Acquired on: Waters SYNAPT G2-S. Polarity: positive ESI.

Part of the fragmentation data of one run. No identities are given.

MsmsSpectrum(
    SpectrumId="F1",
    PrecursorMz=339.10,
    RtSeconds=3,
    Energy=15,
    mz=[93.0515, 113.9076, 154.9447, 163.9081, 172.9846, 176.9029, 176.9123, 177.9133, 189.8706, 192.9805, 194.9135, 195.9108, 196.9031, 212.9228, 214.9180, 217.8614, 218.9325, 223.8567, 230.9342, 230.9473, 231.0707, 231.8591, 232.8655, 236.8349, 250.8819, 256.8574, 256.8868, 258.8671, 266.2234, 268.8900, 274.8765, 282.8820, 285.8837, 292.8907, 296.8913, 299.9252],
    intensity=[19, 19, 25, 21, 21, 64, 22, 21, 19, 18, 100, 29, 36, 68, 18, 30, 20, 19, 38, 28, 18, 27, 73, 31, 48, 47, 37, 33, 20, 44, 25, 21, 22, 29, 23, 38]
)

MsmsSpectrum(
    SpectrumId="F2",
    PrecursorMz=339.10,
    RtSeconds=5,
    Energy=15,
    mz=[50.0507, 92.1173, 136.9297, 144.0448, 174.9364, 176.8943, 176.9009, 194.9117, 206.9305, 212.9229, 214.8543, 219.9526, 230.9312, 230.9412, 231.9359, 232.8697, 236.9384, 237.8607, 237.9108, 244.8716, 254.8575, 257.8509, 258.8485, 268.8951, 274.8669, 274.8806, 275.8654, 282.8725, 283.0584, 292.8736, 299.9203, 299.9301, 300.9232, 302.7812, 317.9344, 328.9012],
    intensity=[27, 31, 31, 28, 32, 31, 29, 100, 64, 36, 28, 28, 61, 49, 30, 64, 27, 44, 27, 37, 41, 41, 67, 35, 28, 38, 29, 36, 34, 30, 59, 46, 31, 47, 48, 36]
)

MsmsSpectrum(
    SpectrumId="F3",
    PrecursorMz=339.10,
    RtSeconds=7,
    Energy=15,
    mz=[61.9636, 101.9934, 117.8973, 146.0311, 176.8997, 177.9024, 178.8984, 178.9364, 179.9079, 194.9122, 195.9229, 196.9642, 198.9985, 201.9481, 212.9215, 212.9267, 213.9228, 220.8708, 230.9295, 231.9349, 232.8675, 232.9305, 242.8743, 250.9535, 260.8830, 268.8917, 276.8727, 280.9073, 289.8165, 293.8831, 297.9136, 299.3078, 299.8866, 299.9207, 317.9267, 328.9041],
    intensity=[23, 21, 20, 23, 100, 31, 27, 21, 22, 25, 47, 25, 32, 22, 96, 30, 31, 31, 34, 20, 33, 41, 21, 21, 32, 54, 43, 42, 23, 24, 24, 28, 21, 95, 31, 29]
)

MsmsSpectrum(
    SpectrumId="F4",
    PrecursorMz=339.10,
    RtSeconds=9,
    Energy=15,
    mz=[56.9647, 84.9595, 111.0595, 128.9311, 132.0578, 158.9033, 166.9719, 176.9026, 183.1252, 188.0000, 197.9346, 198.8971, 212.9231, 214.1689, 219.8555, 219.8958, 221.9025, 224.9003, 230.9359, 231.9378, 232.8673, 232.9305, 237.8677, 238.9343, 248.9435, 250.8781, 250.9453, 251.2896, 256.8575, 268.8923, 279.0925, 280.7889, 299.9220, 317.8625, 328.9060, 335.9485],
    intensity=[25, 19, 19, 22, 20, 19, 21, 86, 20, 19, 39, 20, 54, 30, 25, 29, 20, 19, 100, 28, 37, 25, 25, 30, 28, 54, 22, 19, 36, 26, 76, 23, 57, 23, 32, 26]
)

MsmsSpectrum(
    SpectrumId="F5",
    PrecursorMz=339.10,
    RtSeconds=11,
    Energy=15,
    mz=[55.9759, 68.9862, 107.0500, 119.0878, 123.8833, 165.0672, 172.9551, 176.8978, 176.9036, 176.9118, 178.8985, 178.9077, 180.9462, 194.9131, 197.8864, 200.9203, 201.9492, 212.9185, 212.9237, 212.9378, 213.9247, 218.9304, 230.9318, 232.8692, 234.9154, 240.9290, 247.8622, 248.9416, 250.8833, 256.8524, 256.8675, 256.8939, 292.8297, 292.8857, 299.9207, 325.1284],
    intensity=[19, 20, 36, 19, 20, 26, 22, 28, 36, 32, 24, 22, 20, 50, 22, 29, 21, 54, 63, 27, 25, 23, 40, 100, 33, 25, 20, 48, 28, 21, 22, 28, 21, 39, 40, 20]
)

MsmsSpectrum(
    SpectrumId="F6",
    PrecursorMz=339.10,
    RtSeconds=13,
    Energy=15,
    mz=[84.9591, 113.8636, 115.0075, 129.0422, 134.8925, 138.8229, 152.9664, 162.9354, 165.9935, 176.9211, 177.8670, 178.8965, 187.9372, 190.9181, 194.9266, 202.8260, 207.9122, 212.9228, 220.8719, 222.9778, 230.9283, 230.9394, 232.8683, 238.8833, 250.8804, 251.8588, 253.9179, 260.9096, 268.8869, 269.9172, 274.8900, 275.8925, 297.8845, 298.8695, 328.8959, 333.9007],
    intensity=[33, 29, 33, 29, 28, 28, 28, 36, 26, 32, 26, 34, 47, 29, 27, 62, 27, 74, 42, 62, 35, 43, 100, 49, 81, 35, 31, 37, 58, 30, 32, 33, 30, 35, 27, 30]
)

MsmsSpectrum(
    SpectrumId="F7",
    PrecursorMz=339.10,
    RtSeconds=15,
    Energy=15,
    mz=[134.8434, 175.0308, 176.9011, 177.9034, 183.9356, 188.9234, 190.9007, 194.9116, 195.9171, 198.9063, 201.9483, 204.9010, 211.7711, 212.9232, 212.9313, 214.8591, 214.9215, 216.8730, 230.9334, 238.9239, 248.9124, 248.9382, 248.9461, 249.9424, 250.8778, 256.8606, 268.8877, 268.8945, 274.8722, 278.8735, 294.8711, 296.8516, 297.9044, 299.9226, 310.8930, 317.9330],
    intensity=[25, 14, 100, 20, 17, 22, 43, 49, 15, 19, 22, 14, 15, 48, 25, 20, 22, 19, 31, 17, 18, 40, 54, 15, 28, 33, 60, 14, 25, 18, 17, 16, 16, 32, 27, 29]
)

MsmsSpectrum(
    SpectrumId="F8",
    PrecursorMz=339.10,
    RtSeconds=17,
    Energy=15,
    mz=[71.9302, 110.1301, 115.9121, 154.9225, 159.8787, 168.9324, 170.9150, 176.8996, 181.9302, 197.9298, 212.9194, 212.9303, 214.8602, 214.9218, 216.8785, 220.8741, 222.8442, 226.9712, 230.9303, 232.8698, 234.8906, 236.8415, 236.9029, 250.8799, 256.8607, 256.8930, 257.2581, 268.8925, 273.8318, 274.8787, 278.8969, 292.8413, 311.8441, 324.8861, 328.8994, 331.9086],
    intensity=[20, 24, 26, 23, 22, 23, 24, 100, 20, 29, 61, 66, 29, 27, 18, 30, 20, 19, 20, 30, 29, 33, 18, 20, 23, 24, 27, 29, 24, 18, 19, 19, 32, 38, 21, 20]
)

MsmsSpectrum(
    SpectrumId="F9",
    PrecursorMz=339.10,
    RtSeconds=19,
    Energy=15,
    mz=[65.9260, 108.8925, 120.9794, 138.9917, 150.8741, 152.9266, 172.9490, 179.8668, 180.7941, 189.8618, 194.9121, 196.8755, 196.9106, 212.9232, 215.9535, 218.2633, 220.8708, 228.8877, 229.9396, 230.9324, 232.8690, 241.8293, 244.8696, 244.8791, 248.9410, 250.8795, 256.8568, 265.8689, 268.8907, 273.8917, 274.8698, 278.8553, 287.9179, 300.8358, 300.8599, 324.3657],
    intensity=[24, 25, 34, 42, 30, 25, 24, 43, 24, 24, 100, 26, 43, 74, 43, 30, 39, 30, 24, 92, 68, 39, 26, 38, 41, 86, 54, 24, 49, 34, 41, 25, 25, 27, 37, 25]
)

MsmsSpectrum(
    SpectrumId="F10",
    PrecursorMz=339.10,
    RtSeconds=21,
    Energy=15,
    mz=[69.9334, 71.0730, 74.9764, 77.9464, 131.9172, 156.9506, 176.9009, 176.9062, 176.9129, 183.0017, 194.9118, 195.9746, 196.9537, 198.8646, 201.9490, 206.8719, 209.9156, 212.9234, 212.9317, 213.9285, 216.1175, 230.9359, 232.8716, 239.1717, 248.9442, 256.8577, 268.8895, 270.2155, 280.9073, 292.8820, 299.9254, 300.8820, 309.9059, 314.3046, 318.8440, 332.2398],
    intensity=[39, 26, 56, 30, 28, 27, 54, 53, 61, 26, 30, 28, 41, 31, 46, 34, 46, 44, 39, 37, 50, 75, 50, 27, 90, 61, 89, 33, 48, 55, 100, 33, 35, 55, 34, 29]
)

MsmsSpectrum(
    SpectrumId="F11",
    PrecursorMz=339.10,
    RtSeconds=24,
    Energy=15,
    mz=[92.9317, 118.9615, 119.0854, 120.0658, 152.9640, 176.9010, 178.9117, 187.1625, 191.1618, 194.8874, 194.9115, 202.9524, 210.8987, 212.9216, 212.9328, 213.9217, 214.8625, 214.9185, 218.9080, 230.9313, 231.9412, 244.9122, 245.0350, 250.0963, 252.9029, 256.8513, 265.8375, 268.8889, 269.1224, 269.2822, 276.9198, 281.9148, 292.9157, 299.9239, 320.8949, 330.9098],
    intensity=[28, 30, 40, 28, 28, 28, 52, 30, 28, 36, 69, 42, 69, 85, 37, 30, 31, 36, 62, 100, 34, 44, 54, 36, 33, 35, 29, 43, 31, 31, 31, 42, 36, 87, 53, 30]
)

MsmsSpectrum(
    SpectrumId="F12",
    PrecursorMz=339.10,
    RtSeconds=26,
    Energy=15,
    mz=[68.9179, 75.0648, 84.9606, 127.9643, 141.8363, 162.9924, 164.9313, 172.0567, 176.9117, 177.9013, 186.9500, 194.9097, 195.9131, 195.9229, 198.8978, 212.9219, 217.9284, 218.8983, 229.0887, 230.9338, 232.8700, 237.9385, 245.8684, 246.8942, 248.9445, 259.9050, 265.0130, 268.8872, 291.8915, 292.8773, 293.1732, 299.9237, 313.3724, 323.0830, 333.2547, 336.9424],
    intensity=[27, 25, 30, 23, 25, 32, 37, 23, 33, 37, 27, 100, 24, 33, 53, 44, 26, 23, 32, 76, 43, 30, 38, 26, 46, 39, 26, 64, 23, 24, 25, 44, 22, 24, 24, 23]
)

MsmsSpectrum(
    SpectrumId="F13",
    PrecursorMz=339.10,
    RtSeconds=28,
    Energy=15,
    mz=[56.9042, 132.9690, 146.9583, 152.9029, 176.9030, 178.8921, 186.0514, 194.9091, 194.9151, 194.9263, 194.9422, 200.9193, 201.8843, 212.9231, 215.8555, 216.8777, 218.8629, 230.8718, 230.9360, 232.8694, 232.9382, 236.8632, 238.9408, 250.8822, 252.9073, 254.9483, 255.9489, 256.8563, 256.8612, 258.8450, 288.9667, 304.8708, 316.8958, 317.9287, 320.7927, 333.9114],
    intensity=[19, 30, 20, 28, 100, 23, 22, 39, 75, 21, 22, 23, 46, 49, 26, 18, 48, 24, 21, 46, 20, 19, 38, 24, 18, 28, 18, 24, 20, 18, 24, 30, 22, 38, 30, 20]
)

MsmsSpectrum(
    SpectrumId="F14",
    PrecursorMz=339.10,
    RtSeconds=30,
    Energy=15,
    mz=[98.1002, 118.8994, 130.9734, 158.8303, 163.9108, 175.9370, 176.9011, 176.9646, 194.9126, 196.9135, 200.9214, 201.9677, 204.8979, 211.1855, 212.9212, 228.8661, 230.9326, 232.8695, 237.9364, 241.8345, 246.8770, 248.9446, 249.2033, 250.2399, 256.8587, 274.8696, 283.7266, 299.9292, 307.3391, 317.9251, 317.9353, 319.9513, 321.2526, 323.8549, 328.8977, 331.0095],
    intensity=[30, 41, 33, 38, 33, 36, 92, 32, 80, 44, 39, 32, 52, 31, 45, 38, 40, 100, 33, 33, 61, 53, 37, 32, 38, 31, 41, 46, 33, 32, 44, 51, 32, 33, 50, 31]
)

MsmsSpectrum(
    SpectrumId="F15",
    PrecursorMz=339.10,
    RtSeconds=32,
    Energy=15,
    mz=[79.0527, 89.1079, 118.8970, 119.9731, 126.8607, 175.0076, 175.9426, 176.9047, 177.9022, 194.9118, 195.9125, 212.9282, 214.8591, 214.9228, 219.9006, 230.9338, 230.9406, 232.8677, 242.9634, 248.9424, 251.2539, 256.8542, 258.8567, 266.0898, 268.8929, 272.8653, 278.8512, 280.1833, 292.8835, 292.9020, 294.8782, 299.8738, 299.9262, 317.9402, 318.9386, 328.8979],
    intensity=[25, 19, 18, 18, 18, 22, 20, 100, 24, 45, 23, 23, 42, 20, 21, 52, 22, 61, 20, 50, 19, 22, 23, 18, 54, 33, 20, 34, 29, 20, 21, 33, 20, 19, 20, 27]
)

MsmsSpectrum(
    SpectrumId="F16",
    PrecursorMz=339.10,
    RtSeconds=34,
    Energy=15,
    mz=[56.9645, 59.9003, 64.9458, 76.9156, 128.8957, 131.1221, 131.9956, 148.0079, 148.9698, 160.9228, 168.9871, 176.9048, 176.9130, 186.1341, 187.9880, 194.9117, 195.9169, 208.8492, 212.9225, 213.9256, 214.9344, 230.7655, 230.9328, 232.8641, 236.8746, 245.8068, 256.8709, 256.8997, 260.0445, 274.1403, 278.8408, 297.8852, 299.8605, 300.8878, 300.9319, 334.9760],
    intensity=[31, 21, 22, 21, 28, 21, 21, 23, 32, 25, 24, 100, 37, 22, 22, 85, 33, 46, 64, 40, 22, 22, 64, 28, 21, 27, 22, 32, 25, 22, 25, 25, 23, 34, 22, 30]
)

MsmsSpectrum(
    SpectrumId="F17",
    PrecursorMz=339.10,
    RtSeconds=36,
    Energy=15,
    mz=[68.9346, 150.9766, 169.9443, 176.9013, 176.9059, 178.8956, 188.8527, 194.9133, 196.9065, 196.9131, 202.9163, 204.8612, 208.8528, 212.9227, 214.9106, 217.9277, 218.9295, 226.9671, 230.9341, 230.9422, 233.9683, 234.9061, 236.9046, 238.8609, 238.8865, 238.9387, 248.9458, 250.8816, 250.9425, 258.8553, 268.8888, 275.8780, 299.8907, 299.9239, 318.0760, 324.1698],
    intensity=[18, 23, 19, 33, 31, 20, 21, 100, 20, 28, 20, 21, 20, 74, 22, 34, 22, 22, 32, 19, 20, 18, 18, 24, 20, 21, 58, 60, 19, 20, 36, 21, 30, 19, 19, 18]
)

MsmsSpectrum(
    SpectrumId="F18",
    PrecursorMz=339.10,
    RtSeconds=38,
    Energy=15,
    mz=[71.0410, 74.9678, 109.8777, 129.9212, 130.8377, 176.1796, 176.8997, 183.8418, 185.8477, 186.8075, 194.9146, 198.9578, 200.9167, 203.9449, 206.8296, 212.9234, 223.9324, 230.9334, 230.9425, 232.8678, 232.9283, 235.9402, 238.9174, 252.8829, 256.8495, 256.8623, 261.8927, 268.8878, 269.7236, 274.8745, 292.8707, 299.9244, 322.9076, 334.8647, 335.7384, 336.3212],
    intensity=[23, 23, 26, 30, 24, 24, 46, 25, 25, 27, 44, 40, 34, 23, 24, 68, 25, 47, 31, 100, 48, 39, 35, 38, 26, 37, 27, 39, 26, 37, 23, 30, 24, 51, 24, 27]
)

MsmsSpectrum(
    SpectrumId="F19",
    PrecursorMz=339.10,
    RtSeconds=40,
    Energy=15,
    mz=[60.8979, 64.0280, 133.8706, 147.8298, 176.0148, 176.9036, 187.9062, 188.2411, 194.9116, 205.1392, 212.9218, 214.9154, 215.0461, 230.9346, 232.8689, 232.9286, 232.9687, 239.1300, 239.3022, 246.9177, 248.9441, 249.8631, 250.8752, 250.8834, 256.8569, 265.8621, 268.8861, 274.8701, 274.8983, 275.8632, 277.1785, 280.0907, 285.7186, 292.8847, 296.8569, 317.9278],
    intensity=[31, 30, 31, 31, 31, 52, 40, 31, 95, 30, 100, 34, 50, 70, 39, 31, 42, 31, 35, 46, 43, 30, 49, 76, 31, 31, 48, 89, 31, 46, 32, 31, 30, 32, 40, 40]
)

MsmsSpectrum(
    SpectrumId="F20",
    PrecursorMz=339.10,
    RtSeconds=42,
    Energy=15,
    mz=[92.9999, 106.9352, 176.8862, 176.9010, 178.9017, 192.8765, 194.9240, 196.9093, 201.9490, 212.9226, 213.9224, 214.8617, 214.9211, 220.9661, 223.9411, 230.9345, 230.9451, 231.9324, 233.7540, 236.7640, 236.8676, 238.8642, 238.8855, 239.8795, 247.0243, 248.9412, 250.8796, 254.8428, 256.8530, 256.8622, 260.0135, 287.8225, 299.9223, 310.8889, 327.8719, 330.8358],
    intensity=[22, 25, 24, 77, 28, 26, 34, 39, 25, 85, 25, 41, 36, 27, 43, 40, 34, 30, 22, 25, 49, 43, 23, 24, 23, 65, 100, 69, 26, 50, 28, 24, 54, 63, 24, 28]
)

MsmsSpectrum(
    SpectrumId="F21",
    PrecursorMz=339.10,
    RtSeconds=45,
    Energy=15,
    mz=[85.9097, 89.9661, 96.9462, 109.0504, 132.9654, 136.1232, 161.9886, 176.8984, 176.9030, 178.8172, 178.8981, 193.8716, 194.9103, 194.9176, 200.9378, 201.8858, 212.9229, 212.9308, 214.9205, 218.8630, 230.9314, 232.8716, 239.9681, 250.8828, 251.9082, 252.8308, 257.9131, 258.8496, 259.7935, 268.8908, 268.9034, 271.8761, 296.8986, 302.8222, 317.8281, 318.9366],
    intensity=[17, 19, 22, 17, 29, 17, 19, 45, 100, 20, 52, 18, 28, 24, 19, 20, 50, 23, 29, 20, 37, 55, 27, 36, 27, 25, 22, 22, 18, 32, 18, 18, 20, 21, 27, 30]
)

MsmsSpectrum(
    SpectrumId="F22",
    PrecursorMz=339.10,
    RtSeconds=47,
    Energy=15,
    mz=[51.9826, 92.1223, 109.0976, 129.0119, 132.9656, 168.1123, 173.9473, 176.9019, 180.9057, 194.9133, 196.8723, 201.9552, 210.8880, 212.9225, 214.9248, 214.9550, 216.8729, 248.7726, 248.9425, 248.9530, 250.8800, 250.9420, 255.1905, 256.8628, 256.9006, 259.0977, 276.8697, 292.8771, 294.3302, 294.8822, 298.2425, 298.9120, 304.7416, 328.9002, 334.4162, 335.9030],
    intensity=[36, 56, 38, 38, 48, 38, 50, 87, 49, 66, 36, 45, 57, 100, 35, 71, 44, 35, 49, 49, 59, 43, 39, 35, 35, 38, 38, 41, 41, 43, 40, 38, 39, 75, 36, 45]
)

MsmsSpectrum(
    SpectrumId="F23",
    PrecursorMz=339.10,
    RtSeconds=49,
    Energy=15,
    mz=[56.9644, 70.8906, 72.0613, 125.1025, 163.0081, 171.9132, 174.8804, 176.8999, 176.9075, 177.9468, 178.9003, 181.0261, 192.8652, 193.9163, 194.9120, 195.9148, 199.9962, 202.9173, 212.9199, 223.8267, 232.8655, 232.9326, 236.9397, 239.9302, 254.2453, 254.8767, 256.8586, 256.8661, 268.8881, 271.8705, 274.8691, 282.2004, 295.9360, 299.9247, 312.3359, 331.0119],
    intensity=[19, 19, 20, 19, 19, 20, 26, 100, 28, 24, 29, 19, 23, 27, 51, 30, 20, 26, 36, 21, 54, 23, 23, 26, 29, 25, 23, 26, 23, 31, 40, 29, 20, 24, 20, 20]
)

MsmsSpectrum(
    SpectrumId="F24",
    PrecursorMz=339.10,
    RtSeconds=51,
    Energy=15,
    mz=[63.9787, 67.8849, 68.0750, 84.9610, 96.9450, 102.9688, 131.9850, 143.8822, 145.0420, 145.8501, 154.1764, 156.8943, 168.9140, 172.9018, 176.9010, 195.8892, 196.9118, 200.9216, 201.9516, 212.9184, 216.9808, 223.9593, 230.9345, 230.9447, 232.8684, 238.9677, 250.8809, 250.8855, 250.9338, 256.8686, 256.8985, 260.9612, 272.8559, 301.9298, 327.9194, 330.9002],
    intensity=[17, 16, 16, 25, 17, 22, 18, 18, 17, 16, 19, 17, 18, 17, 54, 22, 26, 30, 30, 23, 16, 34, 100, 16, 25, 48, 42, 20, 27, 33, 17, 19, 30, 16, 19, 27]
)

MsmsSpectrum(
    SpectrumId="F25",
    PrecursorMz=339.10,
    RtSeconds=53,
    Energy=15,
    mz=[70.0147, 78.0821, 80.8934, 87.9982, 104.0611, 127.8455, 143.8504, 176.9023, 180.8910, 194.9116, 201.8686, 202.1049, 205.9255, 208.8996, 212.9183, 212.9238, 214.8596, 228.1336, 228.8973, 228.9532, 230.8691, 230.9318, 243.9172, 250.8816, 256.8633, 268.8880, 274.9052, 277.9052, 282.8664, 290.9021, 297.7653, 299.9258, 299.9310, 308.9116, 322.7451, 327.0365],
    intensity=[26, 29, 27, 25, 28, 26, 26, 76, 25, 79, 32, 26, 31, 29, 89, 36, 35, 26, 34, 31, 34, 89, 24, 58, 45, 46, 31, 28, 35, 28, 25, 100, 37, 41, 31, 26]
)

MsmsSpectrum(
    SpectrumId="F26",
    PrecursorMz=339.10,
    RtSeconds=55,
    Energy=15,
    mz=[66.0839, 133.8376, 140.9121, 155.0089, 160.9207, 163.0016, 176.8950, 176.9025, 177.9068, 178.9277, 193.7676, 196.8985, 197.9451, 198.8636, 206.9460, 212.9205, 230.9343, 232.8707, 236.9403, 237.9080, 240.0008, 244.8550, 244.9694, 250.8690, 253.9536, 254.1075, 272.8605, 282.8728, 283.8811, 284.7625, 292.8773, 303.3671, 312.8254, 313.3449, 317.8642, 322.3800],
    intensity=[27, 26, 27, 23, 28, 38, 23, 81, 21, 25, 28, 28, 24, 28, 21, 100, 24, 45, 21, 75, 27, 22, 32, 24, 33, 23, 35, 32, 25, 30, 37, 23, 26, 25, 41, 28]
)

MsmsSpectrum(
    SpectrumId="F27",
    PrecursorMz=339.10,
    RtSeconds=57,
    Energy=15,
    mz=[56.9660, 118.0327, 132.9642, 140.9176, 169.0062, 174.8604, 175.1172, 176.8829, 176.8999, 181.9250, 194.9116, 206.8640, 212.9227, 213.9222, 214.9188, 217.9257, 225.8296, 228.8513, 230.9312, 230.9382, 234.8911, 237.8349, 238.7449, 246.9111, 260.8883, 274.8690, 281.9072, 288.8712, 294.9341, 296.8942, 299.9255, 310.8875, 312.9851, 316.9143, 316.9298, 328.9037],
    intensity=[31, 23, 17, 18, 18, 19, 18, 20, 43, 30, 23, 17, 100, 25, 33, 27, 21, 22, 28, 37, 29, 20, 22, 18, 20, 33, 24, 22, 20, 22, 71, 19, 23, 22, 28, 22]
)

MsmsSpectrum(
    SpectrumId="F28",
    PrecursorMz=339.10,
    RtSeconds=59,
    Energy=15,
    mz=[65.9890, 66.9051, 72.9340, 85.9327, 90.0810, 98.0861, 123.0466, 176.8996, 177.9030, 183.8538, 194.9090, 194.9142, 195.9120, 210.8858, 210.8901, 212.9213, 214.9199, 219.9330, 230.9341, 232.8717, 232.8854, 234.9072, 235.9300, 238.8866, 240.2629, 246.2693, 250.8795, 256.8573, 259.3163, 260.8548, 261.8531, 268.8897, 274.8752, 300.8728, 318.7303, 327.0038],
    intensity=[22, 21, 30, 24, 22, 20, 22, 34, 22, 20, 38, 45, 28, 32, 27, 47, 27, 20, 100, 31, 34, 35, 28, 21, 20, 21, 49, 23, 33, 22, 27, 49, 20, 23, 20, 22]
)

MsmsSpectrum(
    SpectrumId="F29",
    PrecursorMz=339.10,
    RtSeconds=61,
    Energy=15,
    mz=[83.0616, 108.9621, 124.0850, 126.0667, 153.0068, 156.0788, 166.0835, 171.0957, 177.9485, 178.9634, 179.9578, 184.9901, 190.9871, 190.9917, 196.9447, 201.9003, 202.9710, 205.8799, 211.0016, 220.9617, 227.8986, 228.9244, 230.9243, 230.9315, 232.9076, 243.9512, 254.8781, 260.9237, 262.8759, 262.8946, 287.0419, 299.8842, 310.8836, 318.9151, 334.9166, 335.9363],
    intensity=[53, 68, 42, 43, 41, 41, 49, 46, 59, 42, 47, 48, 44, 46, 55, 41, 46, 41, 43, 41, 49, 46, 44, 58, 43, 44, 60, 51, 91, 56, 41, 60, 100, 41, 56, 42]
)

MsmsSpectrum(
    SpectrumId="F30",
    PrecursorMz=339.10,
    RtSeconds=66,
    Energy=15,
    mz=[124.0891, 134.9979, 138.9741, 153.0117, 154.0122, 154.9674, 163.9948, 179.9509, 182.0242, 183.9644, 185.9640, 190.9892, 194.9850, 196.9456, 200.9740, 215.9992, 217.9957, 218.0130, 218.9783, 218.9838, 219.9845, 220.9790, 220.9842, 223.9425, 224.9415, 226.0242, 227.9892, 232.9660, 242.9508, 250.9748, 251.9769, 256.1918, 258.9649, 259.9637, 293.8786, 296.9380],
    intensity=[36, 27, 29, 24, 26, 48, 51, 33, 22, 55, 36, 22, 46, 34, 97, 25, 25, 22, 21, 100, 33, 31, 38, 55, 65, 21, 34, 25, 92, 64, 27, 34, 24, 26, 32, 28]
)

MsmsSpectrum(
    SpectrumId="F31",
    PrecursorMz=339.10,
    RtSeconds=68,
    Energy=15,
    mz=[97.0302, 124.0864, 152.9550, 162.0748, 162.9940, 163.9946, 164.9945, 172.0030, 180.9494, 182.9077, 182.9619, 184.9590, 184.9630, 190.9878, 191.9908, 194.9468, 196.9423, 200.9715, 202.9704, 205.9744, 207.9833, 212.9624, 214.9581, 218.9840, 219.9851, 220.9889, 222.9798, 224.9395, 224.9470, 225.9437, 230.9653, 234.9951, 242.9517, 249.9766, 278.9732, 281.0605],
    intensity=[29, 27, 30, 96, 32, 27, 33, 38, 36, 30, 56, 41, 100, 40, 51, 45, 31, 30, 35, 28, 30, 41, 61, 82, 56, 53, 41, 52, 37, 51, 32, 27, 49, 36, 30, 28]
)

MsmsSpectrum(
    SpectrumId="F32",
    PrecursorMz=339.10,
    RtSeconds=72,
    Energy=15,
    mz=[57.0667, 62.9595, 67.0633, 70.0646, 71.0130, 72.0444, 73.9862, 98.0320, 103.0389, 103.9720, 110.0733, 113.0209, 121.8390, 125.9692, 134.0964, 155.0886, 162.1122, 163.1159, 170.8037, 180.8937, 180.9036, 181.0611, 181.1244, 182.8899, 182.9023, 196.8681, 197.0574, 197.8671, 198.8668, 200.8605, 200.8701, 202.8572, 296.0857, 312.8344, 320.1320, 324.1258],
    intensity=[1, 1, 1, 3, 1, 1, 1, 1, 2, 1, 1, 1, 1, 1, 2, 2, 3, 1, 1, 19, 6, 1, 1, 4, 1, 100, 1, 2, 13, 3, 2, 1, 1, 2, 1, 1]
)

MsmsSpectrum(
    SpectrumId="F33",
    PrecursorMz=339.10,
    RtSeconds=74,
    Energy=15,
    mz=[100.9754, 111.1006, 131.1083, 142.1770, 162.1114, 162.1157, 169.1940, 172.9297, 174.1361, 174.8897, 180.8944, 180.9046, 182.9008, 187.9848, 196.8683, 196.8774, 197.0277, 198.8681, 201.9325, 203.1216, 203.9327, 212.8433, 212.8534, 213.8445, 214.8316, 214.8387, 214.8772, 220.8504, 236.8334, 265.2383, 307.0384, 309.8464, 309.8670, 320.8006, 322.8091, 323.7318],
    intensity=[6, 6, 6, 6, 7, 9, 6, 6, 6, 7, 35, 40, 5, 6, 94, 100, 6, 19, 19, 5, 11, 17, 9, 6, 6, 10, 6, 8, 13, 6, 6, 6, 6, 5, 8, 6]
)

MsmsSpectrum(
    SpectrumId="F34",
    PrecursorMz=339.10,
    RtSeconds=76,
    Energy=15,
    mz=[53.9195, 63.0456, 66.0188, 103.0356, 105.9344, 113.0200, 135.0745, 137.1080, 141.9774, 144.0163, 149.0062, 162.1109, 169.9845, 171.1191, 176.0384, 180.9035, 181.0061, 195.9834, 198.8840, 201.9345, 202.8567, 203.9325, 207.0872, 210.0293, 219.8948, 230.7823, 240.7377, 256.0880, 261.8545, 279.2056, 284.9688, 286.1162, 319.9443, 320.1619, 322.1449, 324.1293],
    intensity=[44, 36, 29, 67, 30, 45, 47, 35, 29, 29, 30, 55, 44, 47, 32, 100, 50, 33, 38, 100, 48, 80, 47, 48, 38, 29, 33, 29, 33, 45, 44, 38, 32, 37, 30, 53]
)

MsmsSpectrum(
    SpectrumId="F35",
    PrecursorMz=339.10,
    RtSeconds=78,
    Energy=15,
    mz=[51.0137, 57.0122, 63.0712, 65.8938, 108.0057, 114.8774, 120.0291, 134.0349, 138.0548, 138.9786, 143.0396, 155.9929, 165.0643, 166.0834, 167.8392, 167.9393, 170.0586, 174.8948, 180.1823, 180.9865, 187.9902, 198.9939, 211.0472, 220.9970, 222.9902, 226.0816, 230.8863, 239.0452, 254.2836, 257.0701, 262.0440, 264.2950, 268.1965, 278.9938, 289.7971, 318.3697],
    intensity=[58, 33, 37, 35, 33, 46, 96, 33, 37, 33, 47, 35, 100, 35, 33, 37, 36, 53, 51, 74, 35, 40, 40, 53, 44, 35, 39, 60, 65, 35, 35, 49, 40, 35, 51, 54]
)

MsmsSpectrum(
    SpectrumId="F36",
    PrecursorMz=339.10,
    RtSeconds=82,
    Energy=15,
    mz=[70.0663, 98.0201, 101.0594, 114.0377, 114.0558, 122.0585, 128.0454, 146.0293, 146.0541, 153.0571, 154.0486, 155.9893, 158.0929, 164.0720, 164.1186, 166.0864, 174.0223, 176.0379, 178.0944, 182.9786, 186.0752, 187.1071, 187.1130, 211.0702, 217.0089, 218.0809, 222.0016, 226.1176, 227.0628, 238.9909, 261.0359, 265.0779, 297.0358, 304.0640, 323.1038, 336.2637],
    intensity=[14, 18, 17, 16, 16, 15, 40, 19, 19, 15, 21, 20, 20, 16, 15, 24, 49, 26, 32, 14, 18, 14, 15, 100, 23, 24, 25, 14, 37, 22, 22, 25, 15, 20, 14, 15]
)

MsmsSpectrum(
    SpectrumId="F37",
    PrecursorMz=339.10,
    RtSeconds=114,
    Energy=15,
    mz=[82.0632, 84.0446, 85.0302, 114.0553, 128.0191, 130.0516, 130.0635, 142.0372, 144.0636, 148.0614, 151.0769, 154.0729, 170.0871, 188.0186, 194.0014, 197.0459, 200.0398, 206.1062, 207.0615, 212.9280, 214.1050, 221.0170, 224.0130, 226.1515, 227.0844, 229.0567, 232.8653, 235.0539, 245.0547, 245.9500, 248.0943, 276.1015, 280.9262, 286.1983, 303.1882, 313.9867],
    intensity=[59, 49, 100, 50, 63, 47, 56, 54, 51, 50, 88, 63, 60, 62, 51, 59, 68, 54, 84, 59, 69, 49, 54, 49, 57, 60, 47, 51, 54, 53, 61, 65, 65, 49, 91, 50]
)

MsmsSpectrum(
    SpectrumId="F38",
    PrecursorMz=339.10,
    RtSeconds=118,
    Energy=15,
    mz=[72.9095, 82.0659, 112.0516, 130.0509, 131.1469, 132.0108, 133.0788, 136.0387, 137.0609, 138.0905, 142.0543, 144.0499, 156.9902, 160.0775, 161.0789, 162.0825, 164.9195, 167.0312, 168.8371, 175.2004, 189.0539, 195.9137, 199.9941, 201.0897, 206.0123, 211.9439, 213.0390, 217.0032, 226.9855, 230.0141, 241.1526, 244.0418, 251.1530, 253.1663, 256.8656, 275.9250],
    intensity=[31, 97, 31, 60, 31, 37, 34, 100, 40, 35, 33, 52, 52, 56, 58, 48, 43, 55, 32, 38, 55, 53, 54, 30, 47, 37, 34, 31, 36, 30, 30, 35, 50, 33, 31, 44]
)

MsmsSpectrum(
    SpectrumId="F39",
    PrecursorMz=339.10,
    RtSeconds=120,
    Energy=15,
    mz=[69.9235, 75.9979, 86.1030, 103.0542, 106.0665, 111.0138, 112.0495, 114.0395, 119.0494, 122.0277, 126.0393, 133.0349, 152.0728, 164.0692, 166.0694, 170.0444, 171.0806, 176.0585, 185.0889, 188.9252, 189.0642, 190.9975, 191.0214, 191.0430, 193.0184, 209.0311, 224.0955, 224.8018, 234.1050, 239.0906, 240.8210, 240.8753, 243.9285, 244.9713, 299.0623, 331.8191],
    intensity=[48, 44, 49, 83, 48, 48, 43, 67, 43, 52, 43, 52, 95, 80, 46, 80, 51, 43, 48, 49, 63, 74, 61, 100, 49, 57, 52, 48, 57, 43, 77, 46, 52, 58, 43, 48]
)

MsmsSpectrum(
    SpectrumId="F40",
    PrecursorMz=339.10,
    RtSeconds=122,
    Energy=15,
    mz=[56.9652, 62.9140, 79.0526, 105.0569, 122.0609, 125.9350, 129.0554, 132.9593, 134.0253, 149.0267, 154.0576, 156.9758, 158.0819, 164.0699, 165.0406, 172.9695, 175.0752, 183.0645, 184.0288, 186.0155, 187.0243, 190.9894, 196.0331, 200.9875, 206.0163, 210.9866, 215.0853, 220.9747, 224.1008, 232.8708, 235.0581, 255.0288, 257.1214, 258.0614, 281.0689, 290.0453],
    intensity=[60, 44, 45, 43, 64, 39, 49, 69, 67, 41, 45, 41, 47, 100, 56, 41, 40, 56, 41, 61, 45, 44, 41, 72, 51, 52, 44, 95, 48, 84, 55, 48, 49, 41, 44, 49]
)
